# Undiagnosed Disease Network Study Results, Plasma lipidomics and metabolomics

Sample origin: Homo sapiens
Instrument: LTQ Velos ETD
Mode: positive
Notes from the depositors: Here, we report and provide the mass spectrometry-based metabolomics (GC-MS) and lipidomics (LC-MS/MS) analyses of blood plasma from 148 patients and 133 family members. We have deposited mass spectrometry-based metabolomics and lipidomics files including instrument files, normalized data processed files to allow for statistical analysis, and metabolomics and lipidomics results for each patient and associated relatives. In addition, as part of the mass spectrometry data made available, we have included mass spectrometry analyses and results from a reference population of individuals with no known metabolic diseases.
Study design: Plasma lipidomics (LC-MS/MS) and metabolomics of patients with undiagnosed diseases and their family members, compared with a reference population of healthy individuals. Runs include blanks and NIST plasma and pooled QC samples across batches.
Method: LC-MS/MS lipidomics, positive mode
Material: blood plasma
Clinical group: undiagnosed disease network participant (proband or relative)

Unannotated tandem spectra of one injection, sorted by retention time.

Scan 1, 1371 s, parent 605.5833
588.612 100
299.221 82
570.545 76
346.328 54
587.736 18
265.231 10
605.578 8
300.278 5
569.395 4
586.757 3

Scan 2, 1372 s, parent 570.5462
272.318 100
299.291 56
225.248 47
552.571 35
254.276 24
328.323 20
551.502 11
496.544 10
553.577 8
137.151 6
255.286 6
123.083 5
300.309 4
121.137 4
158.200 3
151.162 3
561.546 3

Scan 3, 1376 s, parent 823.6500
184.073 100
764.584 82
640.591 68
823.655 26
639.588 19
763.581 11
185.077 11
638.587 6
146.982 6

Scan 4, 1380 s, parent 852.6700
184.034 100
793.608 25
185.015 22
852.681 15
792.568 10
186.012 7
809.561 3

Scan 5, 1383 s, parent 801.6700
183.991 100
184.993 20
783.615 16
185.993 5
782.672 5

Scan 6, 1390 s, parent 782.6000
184.073 100
362.277 51
363.280 32
361.274 30
421.327 16
422.330 10
420.323 9
203.180 7
146.982 6
204.183 6
323.350 5
599.505 5
119.086 4
129.055 4
133.101 4
722.546 3

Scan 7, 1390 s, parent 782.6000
421.301 100
420.316 57
422.296 51
764.601 21
362.248 18
361.250 11
641.599 11
723.505 11
363.249 10
722.586 6
184.035 4
763.630 4
444.298 3

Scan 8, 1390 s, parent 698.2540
221.085 100
225.043 79
149.045 55
239.095 38
281.051 38
299.062 36
295.103 29
207.032 13
167.056 10
355.070 9
369.122 9
147.066 9
209.012 5
313.114 4

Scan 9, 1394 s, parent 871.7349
184.073 100
268.131 29
185.075 12
250.121 11
169.929 9
104.107 8
658.124 8
642.315 7
309.957 7
563.422 7
132.142 7
326.098 7
467.725 7
769.376 7
454.856 7
339.248 7
251.253 6
667.720 6

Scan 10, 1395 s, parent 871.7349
813.762 100
268.208 72
787.824 67
688.640 30
250.164 21
184.180 18
800.869 12
812.707 12
854.000 8
731.750 7
269.183 7
730.438 7
685.600 6
689.819 6
628.852 5
550.325 4
621.492 4
633.501 4

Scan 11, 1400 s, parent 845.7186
827.789 100
530.592 88
184.057 78
787.921 75
837.041 52
786.744 50
268.126 47
529.767 36
761.720 34
460.301 31
815.917 27
657.611 23
808.105 21
743.727 20
836.250 18
682.762 18
185.141 17
599.676 16

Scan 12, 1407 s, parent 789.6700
184.091 100
185.082 25
771.783 18
186.088 10
770.844 4

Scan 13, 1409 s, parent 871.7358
184.073 100
185.078 14
688.621 10
186.077 10
274.150 9
104.107 8
375.174 8
604.915 8
658.106 7
481.379 7
198.823 7
847.578 7
209.841 7
101.135 6
233.822 6
813.513 6
523.966 6

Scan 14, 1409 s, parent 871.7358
813.754 100
812.735 47
787.646 30
183.992 22
852.675 22
688.646 17
853.909 14
811.712 13
795.703 12
786.823 12
835.877 10
268.165 9
789.779 9
794.865 8
828.794 8
826.534 8
702.357 4
748.573 4

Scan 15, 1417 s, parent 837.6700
654.613 100
778.605 53
146.982 18
653.603 14
837.678 6
632.633 5
777.596 4
652.598 3

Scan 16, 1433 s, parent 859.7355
475.375 100
474.396 84
841.820 50
385.364 25
800.629 23
184.134 15
386.313 15
799.440 13
718.713 13
801.565 9
829.785 8
816.573 7
830.843 7
782.773 5
823.671 5
842.764 5
840.464 4
621.444 4

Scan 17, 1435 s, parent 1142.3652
823.670 100
764.689 39
1078.765 30
1083.294 28
1055.049 19
1084.739 17
996.754 14
857.469 14
825.200 14
621.659 13
968.046 9
343.278 6
766.585 6
799.668 5
824.346 5
557.581 4

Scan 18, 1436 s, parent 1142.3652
825.771 100
861.915 92
1110.255 78
1125.175 71
740.840 37
823.526 36
1107.119 36
901.814 35
1081.059 34
1075.162 32
835.668 32
1036.363 30
1126.185 29
888.058 28
1040.847 26
1056.945 26
1047.998 24
827.871 22

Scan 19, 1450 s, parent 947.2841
864.674 100
865.670 36
886.605 25
850.735 25
928.665 22
888.671 20
878.470 19
837.706 18
929.684 18
889.535 17
911.687 16
835.669 14
887.576 11
912.531 10
862.618 10
930.739 10
851.754 10
826.732 10

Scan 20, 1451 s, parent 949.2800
863.815 100
864.767 95
837.757 45
888.799 38
889.605 32
867.680 29
866.667 29
838.726 19
890.764 12
809.546 12
851.788 9
931.978 8
891.623 8
913.640 7
931.328 7
896.501 7
902.596 7
530.278 7

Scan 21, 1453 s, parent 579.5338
239.187 100
267.224 79
137.093 23
123.097 16
221.198 12
249.211 12
165.205 10
151.128 10
179.187 5
125.097 5
323.377 4
297.354 4
139.126 4
295.269 3
240.285 3

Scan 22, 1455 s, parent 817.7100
183.983 100
799.687 28
184.997 27
186.037 9

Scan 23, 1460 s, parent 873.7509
815.701 100
873.764 33
856.345 11
590.572 11
838.517 11
844.890 10
518.950 10
634.605 10
855.654 9
600.625 8
814.635 7
265.115 7
722.621 6
789.914 6
184.135 6
690.707 6
268.066 5
749.670 4

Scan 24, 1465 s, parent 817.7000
184.038 100
799.715 29
185.043 25
186.082 10

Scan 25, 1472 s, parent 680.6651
622.724 100
662.694 70
604.730 65
663.617 13
637.547 12
583.446 7
504.534 7
644.706 7
624.700 6
281.130 6
493.448 6
623.714 5
314.338 4
383.759 4
392.350 4
568.461 4
482.497 3
480.280 3

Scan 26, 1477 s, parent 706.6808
648.731 100
630.568 55
580.421 50
688.678 21
579.472 19
689.564 12
648.093 9
671.783 5
581.460 4
687.916 4
614.518 4
454.326 3

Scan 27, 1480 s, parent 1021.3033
936.691 100
839.638 55
851.685 54
1003.662 41
837.732 40
961.801 29
939.459 27
962.849 26
840.627 26
1002.648 26
852.509 25
945.545 24
853.708 21
903.640 18
673.128 18
906.816 18
959.874 17
733.701 15

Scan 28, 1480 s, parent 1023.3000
941.856 100
963.775 96
837.804 80
996.051 57
1004.698 57
938.773 55
852.086 48
955.714 46
842.697 42
1005.855 39
947.639 38
597.602 37
841.784 37
894.924 36
697.469 35
980.385 33
743.558 32
742.880 31

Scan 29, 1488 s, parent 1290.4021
1272.935 100
1234.023 84
1248.389 80
994.957 66
1254.881 55
1273.733 48
840.584 47
1230.912 42
1206.493 41
1231.881 38
1144.973 35
1205.886 31
1159.775 28
1228.887 28
848.632 26
1025.297 25
1208.216 23
1262.475 23

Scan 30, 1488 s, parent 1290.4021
1205.744 100
1273.016 97
1204.573 79
1202.384 69
1229.812 63
1232.207 61
1268.285 55
942.767 47
1232.976 46
1208.977 39
1219.896 35
1207.616 34
1230.982 34
942.011 30
1228.205 29
1173.067 27
851.930 24
781.511 23

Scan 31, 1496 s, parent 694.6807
636.731 100
618.722 43
676.773 43
675.867 6
677.628 5
421.381 5
638.297 4
535.340 4
658.501 4
450.426 4
366.360 4
570.699 3
613.134 3
309.383 3
436.425 3

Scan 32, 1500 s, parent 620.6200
265.272 100
264.269 85
251.256 28
283.283 27
250.253 23
282.279 23
266.274 23
602.620 13
253.272 12
252.271 8
269.267 7
268.263 6
284.285 6
601.612 6
354.373 5
355.377 3

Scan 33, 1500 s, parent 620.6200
602.652 100
601.688 73
265.254 52
264.276 48
266.244 16
590.663 14
250.272 14
251.254 14
589.666 12
600.956 6
283.287 6
252.251 6
282.271 6
355.371 4
354.368 3

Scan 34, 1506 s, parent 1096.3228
1038.715 100
996.610 79
815.644 65
1079.069 59
1080.186 56
856.686 55
1037.699 55
1012.627 54
867.636 50
1010.119 42
1074.880 42
1049.627 42
1077.952 41
916.930 41
712.368 38
455.146 37
983.791 37
1030.154 36

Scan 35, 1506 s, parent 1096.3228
1011.560 100
1037.722 95
785.821 91
814.547 58
786.604 58
1034.885 53
1036.835 52
955.885 40
575.618 40
866.572 39
760.806 37
756.561 37
1076.042 35
703.734 34
1077.824 34
1042.957 33
824.740 33
879.018 33

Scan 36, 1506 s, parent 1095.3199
785.620 100
813.530 85
1077.140 64
1036.944 59
1077.919 50
1036.043 42
1035.131 40
814.406 40
1087.683 37
1037.757 34
786.700 29
430.318 27
931.692 23
1010.771 20
1075.058 19
1032.810 17
694.469 12
968.336 12

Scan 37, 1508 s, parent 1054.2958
355.070 100
221.084 91
299.061 81
149.045 80
281.051 72
359.028 59
225.043 57
356.070 55
285.010 54
341.018 42
239.095 36
415.035 27
360.027 26
344.977 26
282.050 23
300.062 22
342.018 21
416.037 21

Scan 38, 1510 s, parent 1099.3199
1040.789 100
1039.940 89
1013.976 78
1080.943 48
1014.827 43
1038.783 42
1041.868 35
1017.665 29
1025.815 27
1055.308 27
926.185 24
895.013 24
1082.070 23
957.820 21
1031.437 19
1017.011 19
915.976 17
1063.888 16

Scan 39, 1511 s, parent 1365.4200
1282.890 100
1348.193 95
1280.621 74
1329.502 73
1305.147 60
1063.856 57
1303.138 45
1223.871 41
1113.546 36
879.597 36
979.766 32
1346.500 30
1105.993 26
1058.691 26
1279.070 24
521.264 24
1276.286 21
1281.344 21

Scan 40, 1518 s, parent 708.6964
650.641 100
632.629 58
690.613 9
651.635 4
691.541 4
653.007 4

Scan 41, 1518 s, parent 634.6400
265.272 100
264.269 77
266.274 31
283.283 24
282.279 17
616.636 13
253.272 12
252.269 10
284.285 7
368.388 6
634.641 5
254.275 4
369.392 3

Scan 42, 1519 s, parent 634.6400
616.594 100
265.217 45
264.231 38
615.683 23
266.222 20
604.594 13
283.236 5
282.236 5
603.631 4
369.344 4

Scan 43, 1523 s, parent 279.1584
149.023 100

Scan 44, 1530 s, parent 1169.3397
1153.047 100
752.746 68
808.853 39
1085.559 37
1090.114 32
821.599 29
850.603 21
1054.595 20
1109.152 17
1110.905 14
446.452 14
1135.300 11
1123.036 11
480.329 10
923.824 9
992.050 8

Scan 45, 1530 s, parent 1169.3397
1151.942 100
1108.876 72
1151.016 44
1056.972 40
835.790 40
1085.054 33
909.199 30
790.642 28
1131.943 28
1082.700 27
1141.803 25
1110.908 25
856.993 24
1093.636 23
1020.020 22
776.588 21
1084.271 21
1008.926 20

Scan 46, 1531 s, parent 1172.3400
1112.253 100
1097.994 77
1079.954 38
913.181 35
837.762 34
892.597 34
938.248 34
872.839 32
1114.542 32
851.696 28
1109.684 25
1099.170 24
1154.281 22
1123.811 19
1092.538 19
1110.387 18
1124.995 18
1040.968 16

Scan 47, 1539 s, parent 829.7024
184.130 100
811.802 82
769.777 49
812.825 41
573.662 36
770.722 36
565.512 34
745.589 21
510.563 20
577.535 19
771.764 17
551.589 15
747.502 14
715.625 12
593.456 10
785.764 10
810.807 9
645.756 9

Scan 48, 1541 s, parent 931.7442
895.738 100
912.662 59
913.668 32
651.495 22
648.524 16
872.649 15
353.268 14
639.504 13
354.271 12
146.983 12
301.201 9
674.549 8
333.230 8
803.188 8
696.472 8
333.035 7
693.592 7
394.899 7

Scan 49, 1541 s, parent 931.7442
895.859 100
871.792 78
872.752 53
846.795 39
913.776 39
912.863 36
807.942 20
914.894 18
873.788 16
849.802 15
871.153 13
651.741 11
817.816 7
841.942 7
674.668 7
621.525 7
769.962 6
806.782 6

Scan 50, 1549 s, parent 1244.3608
1209.801 100
1226.983 74
1145.143 52
1187.095 50
1129.627 49
1183.333 48
1211.938 46
1203.697 31
966.592 31
1186.027 22
907.584 20
1205.944 19
847.000 18
1228.208 15
1102.255 13
499.512 13
1161.007 12

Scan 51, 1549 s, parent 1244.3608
1226.764 100
1183.941 58
923.855 45
1160.142 40
1185.932 33
1187.363 31
896.025 29
1159.152 26
1227.468 26
1208.003 18
731.048 18
537.477 17
876.927 16
1209.153 16
1061.881 14
723.610 13
987.774 11
1206.609 10

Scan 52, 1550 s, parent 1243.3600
1225.246 100
1226.116 70
895.724 35
1182.991 24
922.932 20
1112.045 20
1208.024 17
1185.287 16
976.588 14
631.403 14
908.914 12
793.644 12
593.266 12
1159.475 10
1167.901 10
894.703 9
979.853 9
708.539 9

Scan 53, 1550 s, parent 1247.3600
1229.148 100
1187.801 67
715.662 47
1230.068 34
1121.394 31
967.202 28
1172.998 26
979.547 26
678.503 25
989.822 24
519.586 23
1226.616 23
1186.765 22
1162.175 22
1183.402 21
1076.870 21
816.574 21
1150.957 20

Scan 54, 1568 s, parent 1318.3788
1233.885 100
729.451 88
1099.991 83
1302.186 57
1233.104 54
1260.950 54
712.407 46
588.543 45
883.682 43
1282.868 42
1303.452 38
1278.614 38
1264.452 36
1069.602 32
1109.353 28
1151.286 28
1262.063 28
444.957 25

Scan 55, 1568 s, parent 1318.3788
1258.113 100
1087.259 67
1299.918 52
1301.043 51
1234.103 43
1202.475 41
1296.735 38
1132.890 37
1193.049 36
1265.328 35
773.781 34
1184.050 34
923.797 32
1185.385 31
1256.060 28
1277.040 28
1186.067 28
861.540 26

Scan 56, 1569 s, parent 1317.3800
1274.048 100
1257.278 89
1266.546 65
1300.097 65
1257.970 59
1265.717 43
1256.281 42
1298.952 37
1271.221 34
1259.703 32
1174.401 30
1136.121 30
797.690 28
1258.957 28
969.892 26
888.835 25
1285.032 24
1165.048 23

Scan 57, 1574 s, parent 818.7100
801.697 100
521.456 22
601.519 22
520.473 19
600.542 13
519.468 13
523.467 10
522.489 10
783.698 9
518.472 6
547.476 6
573.504 6
546.481 5
575.513 4
545.459 4
603.524 4
572.475 3

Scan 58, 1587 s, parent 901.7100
620.506 100
622.457 75
621.471 49
619.558 46
623.427 12
618.707 7
598.508 6
600.525 5
597.529 3

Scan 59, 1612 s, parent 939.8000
659.660 100
671.710 79
879.840 52
609.588 49
922.498 47
660.681 44
599.640 43
610.688 31
881.841 31
621.518 25
921.007 24
894.094 23
661.552 22
600.634 20
627.504 18
904.169 15
575.412 15
677.722 15

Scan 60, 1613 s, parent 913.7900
609.635 100
633.615 78
645.510 73
671.536 60
896.873 34
634.597 29
621.562 25
617.565 22
583.501 21
631.626 18
896.247 17
672.626 15
646.590 15
635.658 14
610.687 13
649.673 7
853.859 7
881.930 7

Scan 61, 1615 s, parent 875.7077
875.702 100
597.461 18
595.463 17
619.437 16
621.436 6
593.432 3
575.472 2
857.674 2
598.461 1
596.488 1
573.453 1
620.480 1
623.458 1
858.771 1
599.547 1

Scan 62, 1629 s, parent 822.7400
523.471 100
522.513 97
549.511 46
577.529 40
805.762 39
551.509 37
550.510 33
521.495 33
548.537 30
576.538 30
605.594 28
604.602 17
579.549 17
578.547 12
525.485 11
524.470 9
547.499 9
575.552 8

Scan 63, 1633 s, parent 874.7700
857.779 100
575.502 64
603.516 57
574.513 51
602.554 51
577.493 45
576.503 45
573.505 17
601.535 16
857.019 12
839.746 12
600.555 3

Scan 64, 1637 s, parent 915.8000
915.801 100
611.636 10
673.637 9
635.712 8
576.560 6
898.932 6
633.569 6
647.540 5
587.685 4
659.769 4
651.739 4
645.547 4
603.512 3
634.664 3
575.609 3
585.573 3
616.789 3
623.517 3

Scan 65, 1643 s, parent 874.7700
857.750 100
601.481 31
577.493 29
600.503 23
576.501 23
575.505 16
578.510 13
579.475 13
839.703 11
574.489 10
856.907 6
599.498 6
603.505 4
573.484 4
602.485 4

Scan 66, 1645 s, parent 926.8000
909.798 100
908.901 23
627.517 18
626.512 15
602.527 12
603.524 11
628.532 11
629.534 10
599.523 10
671.499 10
645.498 8
601.551 8
891.721 7
625.552 5

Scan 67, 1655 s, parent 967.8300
949.967 100
907.823 88
639.663 74
685.522 68
599.473 57
879.898 51
697.431 41
589.634 41
950.945 38
597.535 38
663.604 31
686.604 30
711.682 29
646.469 28
935.819 27
640.628 25
908.507 24
909.886 21

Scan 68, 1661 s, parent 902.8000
603.517 100
602.581 94
885.816 85
604.517 37
605.536 36
601.564 31
884.896 15
867.784 11

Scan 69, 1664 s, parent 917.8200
635.499 100
578.473 86
577.588 80
653.175 54
647.555 54
900.900 48
550.564 38
575.618 33
675.638 31
648.439 28
636.592 26
552.584 26
614.578 25
268.327 23
619.442 20
637.563 20
661.719 19
899.928 19

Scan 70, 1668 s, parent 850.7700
577.557 100
576.577 82
553.552 81
552.558 78
551.561 43
575.565 22
550.548 21
833.899 15
579.547 13
578.554 12
549.542 9
605.696 7
604.617 5
815.862 5

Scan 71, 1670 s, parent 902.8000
885.762 100
603.501 60
602.519 49
605.515 29
604.502 29
601.513 26
867.781 11
884.892 10
600.500 10
629.522 8
628.518 6
578.497 5
579.495 5
607.540 4
606.556 3
599.479 3
577.501 3

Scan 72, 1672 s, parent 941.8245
924.913 100
923.975 32
881.883 24
643.735 20
364.389 17
672.548 15
619.846 15
592.710 14
857.110 14
620.650 14
657.688 13
640.684 11
642.621 10
605.705 10
701.574 10
854.181 10
677.735 10
599.729 9

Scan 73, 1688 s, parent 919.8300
663.519 100
638.244 65
900.917 50
664.657 38
613.629 36
641.690 29
578.406 29
737.000 26
642.602 26
385.287 21
901.934 20
691.730 14
889.554 14
600.516 14
564.593 13
857.780 11
608.724 11

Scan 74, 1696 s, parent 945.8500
641.636 100
663.658 94
649.717 86
929.078 78
661.604 53
675.686 50
601.635 49
578.635 47
647.686 46
885.929 44
648.624 39
927.962 39
689.745 38
591.773 36
577.704 34
614.678 32
613.694 32
606.606 30
